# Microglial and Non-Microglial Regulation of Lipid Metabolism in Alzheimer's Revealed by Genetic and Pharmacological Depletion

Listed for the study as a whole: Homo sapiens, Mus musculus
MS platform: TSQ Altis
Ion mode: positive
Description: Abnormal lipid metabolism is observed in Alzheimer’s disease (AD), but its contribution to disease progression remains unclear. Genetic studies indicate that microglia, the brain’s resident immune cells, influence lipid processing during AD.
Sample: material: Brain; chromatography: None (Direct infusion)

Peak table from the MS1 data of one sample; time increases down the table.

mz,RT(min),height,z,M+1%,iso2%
960.0,5.46,2.4e5,-,-,-
673.8,5.46,2.3e5,-,-,-
853.2,5.46,2.2e5,-,-,-
884.3,5.46,2.2e5,-,-,-
971.3,5.46,2.0e5,-,-,-
827.1,5.46,1.9e5,-,-,-
843.8,5.46,1.8e5,-,-,-
914.2,5.46,1.8e5,-,-,-
969.9,5.46,1.5e5,-,-,-
983.3,5.47,1.4e5,-,-,-
831.3,5.48,2.5e5,-,-,-
993.5,5.48,2.4e5,-,-,-
699.6,5.48,2.3e5,-,-,-
893.8,5.48,1.6e5,-,-,-
628.3,5.50,2.0e5,-,-,-
919.8,5.50,1.9e5,1,85,-
883.4,5.50,1.7e5,-,-,-
886.0,5.50,1.7e5,-,-,-
975.7,5.50,1.3e5,-,-,-
982.5,5.51,2.4e5,-,-,-
868.0,5.51,2.3e5,-,-,-
957.9,5.51,1.5e5,-,-,-
689.0,5.52,2.6e5,-,-,-
804.1,5.52,2.4e5,-,-,-
650.0,5.52,2.2e5,-,-,-
964.0,5.52,1.7e5,-,-,-
942.9,5.52,1.7e5,-,-,-
701.0,5.54,2.6e5,-,-,-
837.0,5.54,2.2e5,-,-,-
910.2,5.54,2.2e5,-,-,-
826.7,5.54,1.7e5,-,-,-
936.0,5.54,1.3e5,-,-,-
707.8,5.55,2.2e5,-,-,-
729.0,5.55,1.9e5,-,-,-
888.0,5.55,1.8e5,-,-,-
749.7,5.56,2.6e5,-,-,-
869.2,5.56,2.0e5,-,-,-
618.7,5.56,1.9e5,-,-,-
825.8,5.56,1.9e5,-,-,-
926.0,5.56,1.7e5,-,-,-
864.7,5.56,1.4e5,-,-,-
882.0,5.58,2.1e5,-,-,-
915.2,5.58,1.9e5,-,-,-
964.6,5.58,1.3e5,-,-,-
883.8,5.58,1.2e5,-,-,-
677.6,5.59,2.3e5,-,-,-
644.0,5.59,2.3e5,-,-,-
837.5,5.59,2.1e5,-,-,-
906.1,5.59,2.1e5,-,-,-
846.2,5.59,2.1e5,-,-,-
885.3,5.59,2.0e5,-,-,-
878.2,5.59,1.8e5,-,-,-
970.8,5.59,1.7e5,-,-,-
988.7,5.59,1.7e5,-,-,-
925.1,5.59,1.4e5,-,-,-
873.5,5.60,2.6e5,-,-,-
639.9,5.60,2.5e5,-,-,-
618.3,5.60,2.3e5,-,-,-
976.6,5.60,2.3e5,-,-,-
627.7,5.60,2.2e5,-,-,-
927.3,5.60,2.0e5,-,-,-
871.9,5.60,2.0e5,-,-,-
702.0,5.60,1.4e5,-,-,-
745.0,5.62,2.6e5,-,-,-
631.7,5.62,2.5e5,-,-,-
864.4,5.62,2.1e5,-,-,-
872.9,5.62,2.1e5,-,-,-
733.7,5.62,2.0e5,-,-,-
916.2,5.62,2.0e5,-,-,-
956.0,5.62,1.8e5,-,-,-
757.0,5.62,1.8e5,-,-,-
845.1,5.63,2.3e5,-,-,-
962.5,5.63,1.8e5,-,-,-
940.9,5.63,1.7e5,-,-,-
980.5,5.63,1.6e5,-,-,-
986.0,5.63,1.5e5,-,-,-
939.2,5.63,1.5e5,-,-,-
703.5,5.64,2.4e5,-,-,-
802.1,5.64,2.3e5,-,-,-
609.7,5.64,2.1e5,-,-,-
952.7,5.64,2.1e5,-,-,-
923.7,5.64,1.9e5,-,-,-
974.9,5.64,1.6e5,-,-,-
888.8,5.66,2.4e5,-,-,-
628.5,5.66,2.2e5,-,-,-
899.1,5.66,1.9e5,-,-,-
672.7,5.66,1.9e5,-,-,-
992.0,5.67,2.5e5,-,-,-
914.1,5.67,2.5e5,-,-,-
750.2,5.67,2.2e5,-,-,-
713.8,5.67,1.9e5,-,-,-
900.2,5.67,1.9e5,-,-,-
941.9,5.67,1.7e5,-,-,-
690.0,5.68,2.3e5,-,-,-
981.5,5.68,2.1e5,-,-,-
932.1,5.68,1.9e5,-,-,-
918.5,5.68,1.6e5,-,-,-
936.2,5.68,1.6e5,-,-,-
979.7,5.68,1.5e5,-,-,-
865.0,5.68,1.2e5,-,-,-
